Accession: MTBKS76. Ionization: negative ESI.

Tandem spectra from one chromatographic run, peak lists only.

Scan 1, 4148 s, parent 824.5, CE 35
small: 279.1; 777.1; 762.4 | large: 764.2; 765.3

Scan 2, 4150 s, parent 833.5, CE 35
large: 553.2; 391.1; 255.3; 571.2; 577.2; 554.3; 279.1; 297.1; 241.0; 392.1

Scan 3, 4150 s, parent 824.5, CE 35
small: 279.3; 777.1 | large: 764.3; 765.3

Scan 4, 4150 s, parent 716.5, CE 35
small: 256.2; 253.2; 480.1; 453.2 | large: 281.2; 255.1; 452.2; 279.1; 282.2

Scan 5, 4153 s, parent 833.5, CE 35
small: 297.0; 415.3 | large: 553.2; 391.1; 255.2; 571.3; 577.2; 240.9; 279.2; 554.3

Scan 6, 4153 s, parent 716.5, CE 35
small: 256.2; 478.1; 253.2; 480.2; 453.2 | large: 281.2; 255.2; 279.1; 452.2; 282.2

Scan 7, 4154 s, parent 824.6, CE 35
small: 279.2; 776.9; 762.2 | large: 764.2; 765.3

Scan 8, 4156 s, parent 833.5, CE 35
large: 553.2; 391.1; 255.2; 554.3; 240.9; 577.1; 279.2; 571.1; 297.0; 392.2

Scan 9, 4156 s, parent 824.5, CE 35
small: 279.2; 777.2; 762.3 | large: 764.3; 765.3

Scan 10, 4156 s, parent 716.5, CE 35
small: 256.2; 453.2; 480.3; 253.2 | large: 281.1; 255.1; 452.2; 282.2; 279.3

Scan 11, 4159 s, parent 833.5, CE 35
large: 553.2; 391.1; 255.2; 577.2; 279.2; 571.3; 554.3; 240.9; 297.0; 599.4

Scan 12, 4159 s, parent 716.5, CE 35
small: 253.2; 480.3; 280.3; 453.1; 478.2 | large: 281.3; 255.3; 452.1; 279.2; 282.2

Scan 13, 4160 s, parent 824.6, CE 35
small: 279.2; 777.0; 762.4; 778.1 | large: 764.3; 765.3

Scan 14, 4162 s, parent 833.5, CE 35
small: 392.3 | large: 553.1; 391.1; 255.2; 571.3; 577.1; 279.3; 554.2; 241.1; 297.0

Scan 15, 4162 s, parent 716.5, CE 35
small: 256.2; 480.3; 453.3; 434.3 | large: 281.1; 255.1; 452.2; 279.2; 282.1

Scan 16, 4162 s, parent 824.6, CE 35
small: 279.2; 777.0; 762.3 | large: 764.3; 765.4

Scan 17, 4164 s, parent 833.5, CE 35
large: 553.2; 391.1; 255.3; 577.2; 554.1; 279.2; 571.1; 240.9; 297.1; 415.1

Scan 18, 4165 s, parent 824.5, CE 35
small: 279.2; 777.0; 762.5; 778.0 | large: 764.3; 765.3

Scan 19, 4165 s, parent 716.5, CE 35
small: 280.5; 256.2; 453.2; 253.3; 480.2 | large: 281.2; 255.2; 452.1; 279.2; 282.2

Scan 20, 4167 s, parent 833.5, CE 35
small: 415.1 | large: 553.2; 391.2; 255.2; 279.3; 577.3; 571.2; 554.3; 241.1; 297.1

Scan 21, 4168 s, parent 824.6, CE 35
small: 279.2; 777.1; 778.0; 762.3 | large: 764.3; 765.3

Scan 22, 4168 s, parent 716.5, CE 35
small: 256.2; 453.2; 253.2; 480.2; 478.3 | large: 281.2; 255.2; 452.2; 279.2; 282.2

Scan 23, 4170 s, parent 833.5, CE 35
small: 392.1 | large: 553.2; 391.1; 255.2; 554.2; 297.0; 241.0; 279.2; 577.3; 571.3

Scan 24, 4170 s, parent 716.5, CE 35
small: 256.2; 253.1; 453.2; 480.2; 478.2 | large: 281.1; 255.2; 452.2; 279.1; 282.2

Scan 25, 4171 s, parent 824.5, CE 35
small: 777.0; 279.3; 778.0 | large: 764.2; 765.4

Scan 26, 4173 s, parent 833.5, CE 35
small: 415.2 | large: 553.2; 391.1; 255.3; 297.1; 279.3; 240.9; 571.2; 554.3; 577.2

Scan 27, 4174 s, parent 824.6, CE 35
small: 279.3; 776.9 | large: 764.3; 765.3

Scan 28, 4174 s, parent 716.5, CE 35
small: 282.2; 279.2; 280.6; 453.2; 256.2; 253.2 | large: 281.2; 255.2; 452.2

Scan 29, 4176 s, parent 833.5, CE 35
large: 553.2; 391.0; 255.2; 279.2; 577.2; 554.2; 571.2; 297.1; 240.9; 415.1

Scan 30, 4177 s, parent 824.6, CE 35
small: 777.0; 279.4; 762.4 | large: 764.3; 765.3

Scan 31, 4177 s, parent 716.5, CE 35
small: 253.3; 256.2; 453.2; 280.2; 478.1 | large: 281.2; 255.2; 452.2; 279.2; 282.2

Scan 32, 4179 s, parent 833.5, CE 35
small: 256.3 | large: 553.2; 391.1; 255.2; 279.2; 577.3; 554.2; 297.1; 571.2; 241.0

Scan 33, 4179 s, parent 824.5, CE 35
small: 279.2; 777.1; 762.3; 778.1 | large: 764.3; 765.3

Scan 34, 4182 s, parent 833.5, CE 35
small: 392.3 | large: 553.2; 391.2; 255.2; 577.2; 279.3; 241.1; 571.2; 554.2; 297.1

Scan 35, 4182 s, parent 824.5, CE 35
small: 279.2; 777.1; 778.0; 762.4 | large: 764.3; 765.3

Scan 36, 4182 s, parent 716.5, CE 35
small: 280.5; 256.3; 253.3; 478.3; 699.5 | large: 281.2; 255.3; 452.1; 282.2; 279.2

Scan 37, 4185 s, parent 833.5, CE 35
large: 553.2; 391.1; 255.2; 577.2; 279.2; 571.2; 241.0; 554.2; 296.9; 415.2

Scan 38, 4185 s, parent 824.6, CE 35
small: 777.1; 279.2 | large: 764.2; 765.4

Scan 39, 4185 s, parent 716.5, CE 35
small: 280.5; 256.3; 253.2; 453.3; 478.1 | large: 281.2; 255.2; 279.2; 452.1; 282.3

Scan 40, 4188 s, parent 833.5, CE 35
large: 553.2; 391.2; 255.2; 577.2; 279.2; 554.3; 297.0; 571.2; 241.0; 392.2

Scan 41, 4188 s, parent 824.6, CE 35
small: 279.2; 777.0; 762.4 | large: 764.3; 765.3

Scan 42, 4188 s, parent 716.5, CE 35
small: 256.2; 280.3; 453.3; 669.3 | large: 281.2; 255.2; 452.2; 279.1; 282.2

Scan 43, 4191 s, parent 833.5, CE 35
large: 553.2; 391.1; 255.1; 577.2; 571.1; 554.3; 279.2; 241.1; 297.1; 415.1

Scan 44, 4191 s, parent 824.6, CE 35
small: 279.3; 776.9; 778.0; 762.3 | large: 764.3; 765.3

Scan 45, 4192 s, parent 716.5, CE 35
small: 280.3; 256.3; 453.1; 253.2; 478.2 | large: 281.2; 255.2; 452.2; 279.2; 282.2

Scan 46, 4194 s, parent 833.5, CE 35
small: 415.0 | large: 553.2; 391.1; 255.2; 571.3; 577.2; 279.3; 554.2; 297.1; 241.0

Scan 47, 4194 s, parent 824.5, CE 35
small: 279.2; 777.0; 762.4; 778.1 | large: 764.2; 765.4

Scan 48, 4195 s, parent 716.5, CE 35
small: 280.7; 254.6; 453.1; 253.3; 256.2 | large: 281.3; 255.3; 452.1; 282.2; 279.3

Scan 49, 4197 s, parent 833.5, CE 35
small: 392.2 | large: 553.2; 391.2; 255.2; 577.3; 554.3; 571.2; 279.2; 297.1; 240.9

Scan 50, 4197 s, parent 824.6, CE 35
small: 279.1; 776.9; 778.1 | large: 764.2; 765.3

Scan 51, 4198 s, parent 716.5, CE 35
small: 282.3; 256.2; 453.3; 253.1; 478.2 | large: 281.1; 255.1; 279.2; 452.2

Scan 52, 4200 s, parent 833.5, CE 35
large: 553.2; 391.0; 255.2; 577.3; 554.2; 571.1; 297.0; 279.2; 241.0; 415.1

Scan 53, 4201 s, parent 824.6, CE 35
small: 776.9; 279.3; 762.2; 778.2 | large: 764.3; 765.3

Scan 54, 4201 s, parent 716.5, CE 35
small: 280.6; 256.3; 253.3; 453.3 | large: 281.2; 255.2; 452.2; 279.2; 282.1

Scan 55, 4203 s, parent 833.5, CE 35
large: 553.2; 391.2; 255.2; 577.2; 571.2; 279.2; 297.1; 554.3; 241.1; 392.2

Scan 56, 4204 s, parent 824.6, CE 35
small: 279.2; 777.0; 777.9; 762.3 | large: 764.3; 765.3

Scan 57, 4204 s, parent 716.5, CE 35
small: 280.4; 256.2; 253.3; 453.2; 478.1 | large: 281.1; 255.1; 452.2; 279.2; 282.3

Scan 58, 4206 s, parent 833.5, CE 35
large: 553.2; 391.1; 255.3; 571.2; 577.2; 554.1; 279.2; 241.1; 297.1; 415.1

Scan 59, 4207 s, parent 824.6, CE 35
small: 279.2; 777.0; 762.4; 778.0 | large: 764.3; 765.4

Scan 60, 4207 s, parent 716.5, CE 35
small: 282.3; 256.3; 453.1; 253.2; 478.1 | large: 281.2; 255.2; 279.2; 452.1

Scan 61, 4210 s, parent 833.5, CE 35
large: 553.2; 391.2; 255.2; 577.3; 279.2; 554.1; 241.1; 571.3; 415.2; 297.0

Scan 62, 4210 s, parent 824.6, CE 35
small: 279.3; 776.9; 778.1; 762.3 | large: 764.3; 765.3

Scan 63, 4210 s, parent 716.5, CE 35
small: 280.5; 256.3; 453.3; 478.1; 434.2 | large: 281.2; 255.3; 452.2; 279.2; 282.2

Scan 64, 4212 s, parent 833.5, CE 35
small: 392.1 | large: 553.2; 391.1; 255.2; 577.3; 571.2; 554.3; 279.3; 241.0; 297.0

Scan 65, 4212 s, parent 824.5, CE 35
small: 279.1; 777.1; 778.0 | large: 764.3; 765.3

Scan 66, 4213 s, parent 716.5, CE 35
small: 256.3; 453.3; 253.1; 478.3 | large: 281.2; 255.1; 279.2; 452.2; 282.2; 280.5

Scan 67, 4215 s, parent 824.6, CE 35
small: 279.2; 777.0; 778.1; 762.4 | large: 764.3; 765.3

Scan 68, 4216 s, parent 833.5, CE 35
large: 553.2; 391.1; 255.2; 577.2; 554.2; 571.2; 279.1; 241.0; 297.1; 599.4

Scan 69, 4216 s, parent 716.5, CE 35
small: 280.5; 256.3; 453.2; 253.2; 434.3 | large: 281.2; 255.2; 279.2; 452.2; 282.3

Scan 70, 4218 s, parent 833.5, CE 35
large: 553.2; 391.1; 255.2; 571.3; 577.2; 554.2; 279.1; 297.0; 240.9; 415.1

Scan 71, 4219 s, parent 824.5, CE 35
small: 279.2; 777.0; 778.1; 762.5 | large: 764.3; 765.2

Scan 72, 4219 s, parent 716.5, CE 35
small: 280.3; 253.3; 256.3; 453.2; 478.1 | large: 281.2; 255.2; 279.2; 452.2; 282.2

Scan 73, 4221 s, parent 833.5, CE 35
large: 553.2; 391.1; 255.2; 571.2; 296.9; 577.3; 279.2; 554.5; 241.1; 415.2

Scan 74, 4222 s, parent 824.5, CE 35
small: 279.2; 777.0; 778.0 | large: 764.3; 765.3

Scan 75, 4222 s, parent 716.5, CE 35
small: 256.2; 253.3; 453.3 | large: 281.2; 255.2; 452.1; 279.3; 282.3

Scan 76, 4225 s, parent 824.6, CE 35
small: 279.2; 776.9; 778.0; 762.3 | large: 764.3; 765.3

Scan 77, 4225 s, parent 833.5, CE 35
large: 553.2; 391.1; 255.2; 577.2; 279.3; 571.2; 241.0; 554.3; 297.1; 392.1

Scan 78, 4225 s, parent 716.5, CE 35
small: 256.2; 280.3; 253.1; 434.4; 453.2 | large: 281.2; 255.2; 279.2; 452.3; 282.2

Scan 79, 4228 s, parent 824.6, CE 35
small: 279.3; 777.1; 762.3 | large: 764.2; 765.3

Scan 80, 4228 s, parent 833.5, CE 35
small: 415.1 | large: 553.2; 391.2; 255.2; 577.1; 571.2; 279.2; 296.9; 241.0; 554.3

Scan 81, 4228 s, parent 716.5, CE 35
small: 280.4; 256.1; 453.2; 478.2; 253.2 | large: 281.2; 255.1; 279.2; 452.1; 282.2

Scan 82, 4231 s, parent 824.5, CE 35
small: 279.2; 777.1; 762.4 | large: 764.3; 765.3

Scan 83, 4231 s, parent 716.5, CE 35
small: 256.2; 280.2; 253.2; 453.2; 478.3 | large: 281.2; 255.2; 279.1; 452.2; 282.3

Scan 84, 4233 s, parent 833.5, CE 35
large: 553.3; 391.1; 255.2; 554.3; 571.1; 577.2; 241.1; 279.2; 297.1; 599.4

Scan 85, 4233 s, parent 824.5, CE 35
small: 279.3; 777.0; 778.1; 762.4 | large: 764.3; 765.3

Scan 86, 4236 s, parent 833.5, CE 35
small: 599.4 | large: 553.2; 391.2; 255.3; 571.2; 297.0; 279.2; 554.3; 577.2; 241.0

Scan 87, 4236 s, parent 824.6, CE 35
small: 777.0; 279.2; 762.3; 778.1 | large: 764.2; 765.3

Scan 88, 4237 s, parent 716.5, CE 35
small: 256.2; 671.1; 253.2 | large: 281.2; 255.2; 279.3; 452.1; 282.3

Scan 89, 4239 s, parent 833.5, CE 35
large: 553.2; 391.2; 255.2; 577.2; 554.3; 279.2; 571.2; 297.0; 240.9; 599.4

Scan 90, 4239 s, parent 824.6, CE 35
small: 279.3; 777.0; 763.7 | large: 764.3; 765.4

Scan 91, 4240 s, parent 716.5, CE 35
small: 256.2; 280.4; 478.1; 253.2; 669.0 | large: 281.2; 255.1; 279.2; 452.1; 282.2

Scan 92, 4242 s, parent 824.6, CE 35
small: 279.2; 777.1; 762.4 | large: 764.3; 765.2

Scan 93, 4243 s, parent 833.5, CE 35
large: 553.2; 391.1; 255.3; 577.2; 554.2; 279.2; 571.3; 415.1; 392.1; 297.1

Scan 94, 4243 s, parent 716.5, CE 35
small: 280.4; 256.2; 434.2; 453.2; 253.2 | large: 281.2; 255.2; 279.2; 452.1; 282.2

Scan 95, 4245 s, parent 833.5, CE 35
large: 553.2; 391.1; 255.3; 577.1; 571.3; 297.0; 554.1; 279.2; 241.0; 415.1

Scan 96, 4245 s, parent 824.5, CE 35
small: 279.3; 777.0; 778.1 | large: 764.3; 765.3

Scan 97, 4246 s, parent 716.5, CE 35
small: 280.3; 256.3; 453.2; 253.2; 534.4 | large: 281.2; 255.1; 279.1; 452.1; 282.2

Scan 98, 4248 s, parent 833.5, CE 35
small: 392.2 | large: 553.2; 391.1; 255.1; 577.2; 571.2; 554.2; 241.0; 297.0; 279.2

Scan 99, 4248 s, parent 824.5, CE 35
small: 777.0; 279.3; 762.3; 777.9 | large: 764.3; 765.4

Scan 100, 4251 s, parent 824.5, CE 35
small: 776.9; 279.3; 777.9; 762.4 | large: 764.3; 765.4

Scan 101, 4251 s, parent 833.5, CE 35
large: 553.2; 391.2; 255.2; 279.2; 571.3; 577.2; 554.4; 241.1; 392.1; 553.8

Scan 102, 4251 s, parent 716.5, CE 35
small: 280.3; 256.2; 453.2; 552.4; 478.4 | large: 281.2; 255.2; 279.1; 452.2; 282.3

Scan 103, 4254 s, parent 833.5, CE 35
large: 553.2; 391.1; 255.2; 554.3; 577.2; 279.2; 571.3; 241.0; 297.0; 392.1

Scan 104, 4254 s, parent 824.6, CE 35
small: 279.2; 777.0; 778.1 | large: 764.2; 765.3

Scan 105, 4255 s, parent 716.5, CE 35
small: 280.5; 453.2; 253.2; 256.2; 668.8 | large: 281.2; 255.2; 279.2; 452.2; 282.2

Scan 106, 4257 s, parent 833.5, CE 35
large: 553.2; 391.2; 255.2; 554.2; 577.2; 279.2; 571.4; 297.0; 241.0; 392.2

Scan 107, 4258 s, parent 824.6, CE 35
small: 279.2; 776.9; 777.9 | large: 764.2; 765.3

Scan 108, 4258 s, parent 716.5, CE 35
small: 280.3; 256.2; 253.2; 478.2; 434.2 | large: 281.2; 255.2; 279.1; 452.2; 282.3

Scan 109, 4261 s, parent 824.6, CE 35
small: 279.2; 777.0; 777.8 | large: 764.3; 765.2

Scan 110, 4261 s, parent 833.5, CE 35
large: 553.2; 391.1; 255.2; 571.2; 554.2; 577.2; 279.1; 241.0; 297.0; 415.3

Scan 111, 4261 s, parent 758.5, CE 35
small: 711.8; 671.2; 672.3; 725.3 | large: 712.4

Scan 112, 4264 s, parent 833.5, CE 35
large: 553.1; 391.2; 255.2; 571.2; 577.1; 554.2; 415.1; 297.0; 240.9; 279.2

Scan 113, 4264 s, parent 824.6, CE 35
small: 279.2; 777.0; 778.1; 762.3 | large: 764.3; 765.3

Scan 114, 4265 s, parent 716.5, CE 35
small: 256.2; 453.1; 253.3; 478.3 | large: 281.2; 255.1; 279.1; 452.2; 282.2; 280.4

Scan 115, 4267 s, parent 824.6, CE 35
small: 279.2; 777.1 | large: 764.3; 765.4

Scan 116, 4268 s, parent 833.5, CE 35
large: 553.2; 391.1; 255.2; 279.2; 554.2; 571.1; 577.2; 240.9; 297.0; 415.2

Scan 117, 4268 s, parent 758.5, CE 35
small: 711.8; 671.3 | large: 712.4

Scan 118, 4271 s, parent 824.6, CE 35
small: 279.2; 777.0 | large: 764.3; 765.3
